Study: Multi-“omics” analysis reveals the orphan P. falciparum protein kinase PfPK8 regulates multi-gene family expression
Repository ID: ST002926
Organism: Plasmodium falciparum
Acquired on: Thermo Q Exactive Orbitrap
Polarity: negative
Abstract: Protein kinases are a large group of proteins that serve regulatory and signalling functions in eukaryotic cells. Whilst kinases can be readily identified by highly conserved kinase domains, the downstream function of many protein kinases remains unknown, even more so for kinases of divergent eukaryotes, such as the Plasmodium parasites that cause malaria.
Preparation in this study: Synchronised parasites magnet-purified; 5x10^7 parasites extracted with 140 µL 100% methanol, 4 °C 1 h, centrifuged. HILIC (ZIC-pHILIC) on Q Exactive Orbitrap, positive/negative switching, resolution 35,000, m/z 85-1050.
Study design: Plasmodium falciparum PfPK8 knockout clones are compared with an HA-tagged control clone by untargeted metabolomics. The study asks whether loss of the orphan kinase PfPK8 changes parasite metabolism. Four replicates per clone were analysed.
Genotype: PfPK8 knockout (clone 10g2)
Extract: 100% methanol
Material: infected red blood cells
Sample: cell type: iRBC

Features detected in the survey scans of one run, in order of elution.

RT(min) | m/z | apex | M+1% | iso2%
12.42 | 215.033 | 1.7e5 | - | -
12.42 | 597.387 | 1.2e5 | - | -
12.42 | 276.109 | 1.2e5 | - | -
12.42 | 298.116 | 1.2e5 | 19 | -
12.42 | 863.566 | 1.1e5 | - | -
12.42 | 293.128 | 9.5e4 | - | -
12.42 | 313.042 | 9.0e4 | - | -
12.42 | 407.224 | 9.0e4 | - | -
12.42 | 112.972 | 8.8e4 | - | -
12.42 | 177.041 | 7.7e4 | - | -
12.42 | 136.878 | 7.6e4 | - | -
12.42 | 221.155 | 6.5e4 | - | -
12.42 | 464.137 | 6.1e4 | - | -
12.42 | 554.221 | 6.1e4 | - | -
12.42 | 273.101 | 6.1e4 | - | -
12.42 | 334.092 | 6.1e4 | - | -
12.42 | 116.083 | 5.4e4 | - | -
12.42 | 729.469 | 5.2e4 | - | -
12.42 | 176.076 | 5.1e4 | - | -
12.42 | 318.975 | 5.0e4 | - | -
12.44 | 117.075 | 2.5e5 | - | -
12.44 | 311.045 | 2.1e5 | - | -
12.44 | 112.979 | 2.1e5 | - | -
12.44 | 258.135 | 1.6e5 | - | -
12.44 | 385.137 | 1.1e5 | - | -
12.44 | 331.150 | 8.9e4 | - | -
12.44 | 281.127 | 6.4e4 | - | -
12.44 | 209.060 | 5.6e4 | - | -
12.44 | 192.051 | 5.6e4 | - | -
12.44 | 236.105 | 5.5e4 | - | -
12.44 | 282.121 | 5.2e4 | - | -
12.46 | 258.182 | 2.5e5 | - | -
12.46 | 435.119 | 2.2e5 | 17 | -
12.46 | 231.045 | 1.5e5 | - | -
12.46 | 116.080 | 8.8e4 | - | -
12.46 | 273.073 | 8.4e4 | - | -
12.46 | 212.057 | 5.4e4 | - | -
12.46 | 179.072 | 5.3e4 | - | -
12.48 | 162.839 | 4.8e5 | - | -
12.48 | 201.802 | 4.8e5 | - | -
12.48 | 631.248 | 3.3e5 | - | -
12.48 | 96.962 | 2.4e5 | - | -
12.48 | 164.837 | 1.7e5 | - | -
12.48 | 166.835 | 9.3e4 | - | -
12.48 | 427.167 | 7.3e4 | - | -
12.48 | 268.071 | 5.5e4 | - | -
12.48 | 230.103 | 5.5e4 | - | -
12.48 | 345.142 | 5.4e4 | - | -
12.48 | 265.147 | 5.1e4 | - | -
12.49 | 242.115 | 4.4e5 | 11 | -
12.49 | 329.153 | 2.1e5 | - | -
12.49 | 225.099 | 1.7e5 | - | -
12.49 | 342.076 | 1.2e5 | - | -
12.49 | 442.195 | 9.6e4 | - | -
12.49 | 295.050 | 9.3e4 | - | -
12.49 | 166.975 | 7.5e4 | - | -
12.49 | 205.075 | 6.7e4 | - | -
12.49 | 278.164 | 6.6e4 | - | -
12.49 | 98.957 | 6.3e4 | - | -
12.49 | 291.122 | 6.2e4 | - | -
12.49 | 154.881 | 5.5e4 | - | -
12.51 | 164.035 | 3.7e5 | - | -
12.51 | 572.080 | 2.6e5 | - | -
12.51 | 199.001 | 2.3e5 | - | -
12.51 | 405.228 | 2.1e5 | - | -
12.51 | 289.104 | 1.6e5 | - | -
12.51 | 171.006 | 6.2e4 | - | -
12.52 | 229.049 | 4.5e5 | 10 | -
12.52 | 96.975 | 2.9e5 | - | -
12.52 | 352.092 | 1.8e5 | - | -
12.52 | 144.067 | 1.7e5 | - | -
12.52 | 632.252 | 1.1e5 | - | -
12.52 | 96.981 | 1.1e5 | - | -
12.52 | 294.159 | 9.3e4 | - | -
12.52 | 259.093 | 9.1e4 | - | -
12.52 | 436.230 | 8.9e4 | - | -
12.52 | 249.138 | 8.7e4 | - | -
12.52 | 325.184 | 7.9e4 | - | -
12.52 | 864.569 | 6.4e4 | - | -
12.52 | 686.116 | 5.0e4 | - | -
12.54 | 96.963 | 5.0e5 | - | -
12.54 | 152.049 | 4.6e5 | 4 | 38
12.54 | 248.054 | 3.9e5 | 14 | -
12.54 | 96.979 | 2.7e5 | - | -
12.54 | 98.960 | 2.1e5 | - | -
12.54 | 154.062 | 1.5e5 | - | -
12.54 | 471.216 | 1.3e5 | 53 | -
12.54 | 368.158 | 1.3e5 | - | -
12.54 | 211.992 | 9.5e4 | - | -
12.54 | 209.995 | 9.1e4 | - | -
12.54 | 116.063 | 8.8e4 | - | -
12.54 | 146.065 | 5.4e4 | - | -
12.55 | 231.099 | 4.6e5 | - | -
12.55 | 316.115 | 4.3e5 | 15 | -
12.55 | 243.099 | 2.0e5 | - | -
12.55 | 136.863 | 1.7e5 | - | -
12.55 | 456.173 | 1.4e5 | 30 | -
12.55 | 136.892 | 1.0e5 | - | -
12.55 | 530.166 | 9.6e4 | - | -
12.55 | 354.089 | 8.8e4 | - | -
12.55 | 130.957 | 8.0e4 | - | -
12.55 | 168.836 | 7.9e4 | - | -
12.55 | 230.086 | 6.7e4 | - | -
12.55 | 211.109 | 5.8e4 | - | -
12.55 | 203.021 | 5.7e4 | - | -
12.55 | 210.842 | 5.6e4 | - | -
12.55 | 183.035 | 4.9e4 | - | -
12.57 | 108.902 | 2.7e5 | - | -
12.57 | 150.887 | 1.5e5 | - | -
12.57 | 445.700 | 1.1e5 | - | -
12.57 | 181.039 | 1.1e5 | - | -
12.57 | 306.013 | 1.1e5 | - | -
12.57 | 311.169 | 1.1e5 | - | -
12.57 | 168.858 | 5.5e4 | - | -
12.59 | 165.041 | 4.0e5 | - | -
12.59 | 169.098 | 2.0e5 | - | -
12.59 | 488.236 | 1.4e5 | - | -
12.59 | 304.016 | 1.2e5 | - | -
12.59 | 388.020 | 9.0e4 | - | -
12.59 | 140.976 | 8.0e4 | - | -
12.59 | 132.887 | 7.9e4 | - | -
12.59 | 142.973 | 7.1e4 | - | -
12.59 | 135.945 | 7.0e4 | - | -
12.59 | 544.226 | 6.5e4 | - | -
12.59 | 193.979 | 5.8e4 | - | -
12.59 | 366.037 | 5.8e4 | - | -
12.59 | 160.062 | 5.5e4 | - | -
12.60 | 494.190 | 4.1e5 | 30 | -
12.60 | 132.946 | 1.9e5 | - | -
12.60 | 128.892 | 1.3e5 | - | -
12.60 | 357.088 | 5.6e4 | - | -
12.60 | 789.548 | 5.1e4 | - | -
12.62 | 110.899 | 2.0e5 | - | -
12.62 | 130.889 | 1.5e5 | - | -
12.62 | 152.884 | 1.2e5 | - | -
12.62 | 460.242 | 5.4e4 | - | -
12.62 | 291.210 | 5.0e4 | - | -
12.65 | 161.057 | 4.8e5 | - | -
12.65 | 164.839 | 3.6e5 | - | -
12.65 | 208.935 | 1.4e5 | - | -
12.67 | 132.868 | 4.7e5 | - | -
12.67 | 134.865 | 4.4e5 | - | -
12.67 | 96.976 | 3.8e5 | - | -
12.67 | 96.964 | 2.4e5 | - | -
12.67 | 528.237 | 1.7e5 | 60 | -
12.67 | 248.033 | 8.6e4 | - | -
12.67 | 143.071 | 7.0e4 | - | -
12.67 | 146.867 | 6.3e4 | - | -
12.67 | 459.120 | 5.9e4 | - | -
12.68 | 150.033 | 3.0e5 | - | -
12.68 | 98.973 | 2.6e5 | - | -
12.68 | 209.976 | 9.7e4 | - | -
12.68 | 134.943 | 8.3e4 | - | -
12.68 | 197.033 | 6.8e4 | - | -
12.68 | 157.051 | 6.4e4 | - | -
12.70 | 320.092 | 3.4e5 | 18 | -
12.70 | 207.979 | 1.3e5 | - | -
12.70 | 152.030 | 1.2e5 | - | -
12.70 | 158.082 | 1.1e5 | - | -
12.70 | 379.008 | 8.9e4 | - | -
12.70 | 337.044 | 6.6e4 | - | -
12.70 | 368.077 | 5.9e4 | - | -
12.70 | 287.042 | 5.4e4 | - | -
12.71 | 357.026 | 8.0e4 | - | -
12.71 | 223.956 | 5.4e4 | - | -
12.71 | 729.469 | 5.4e4 | - | -
12.73 | 374.132 | 2.3e5 | - | -
12.73 | 650.139 | 1.6e5 | 36 | 34
12.73 | 96.922 | 1.5e5 | - | -
12.73 | 114.990 | 1.3e5 | - | -
12.73 | 788.545 | 9.6e4 | - | -
12.73 | 171.066 | 5.6e4 | - | -
12.74 | 196.065 | 1.7e5 | - | -
12.74 | 437.224 | 1.1e5 | - | -
12.74 | 330.077 | 8.7e4 | - | -
12.74 | 262.141 | 7.9e4 | - | -
12.74 | 302.099 | 5.8e4 | - | -
12.74 | 406.233 | 5.5e4 | - | -
12.76 | 98.973 | 2.3e5 | - | -
12.76 | 145.051 | 1.9e5 | - | -
12.76 | 529.190 | 9.9e4 | - | -
12.76 | 242.140 | 9.3e4 | - | -
12.76 | 273.120 | 9.1e4 | - | -
12.76 | 294.179 | 7.7e4 | - | -
12.76 | 361.092 | 7.7e4 | - | -
12.76 | 87.009 | 5.7e4 | - | -
12.76 | 257.078 | 5.1e4 | - | -
12.78 | 162.839 | 4.5e5 | - | -
12.78 | 160.842 | 4.4e5 | - | -
12.78 | 383.074 | 2.0e5 | 10 | 44
12.78 | 170.833 | 1.6e5 | - | -
12.78 | 231.062 | 1.6e5 | - | -
12.78 | 164.836 | 1.3e5 | - | -
12.78 | 377.114 | 1.2e5 | - | -
12.78 | 218.067 | 1.2e5 | - | -
12.78 | 358.126 | 1.0e5 | - | -
12.78 | 237.062 | 1.0e5 | - | -
12.78 | 172.831 | 9.9e4 | - | -
12.78 | 698.079 | 9.8e4 | - | -
12.78 | 281.127 | 9.7e4 | - | -
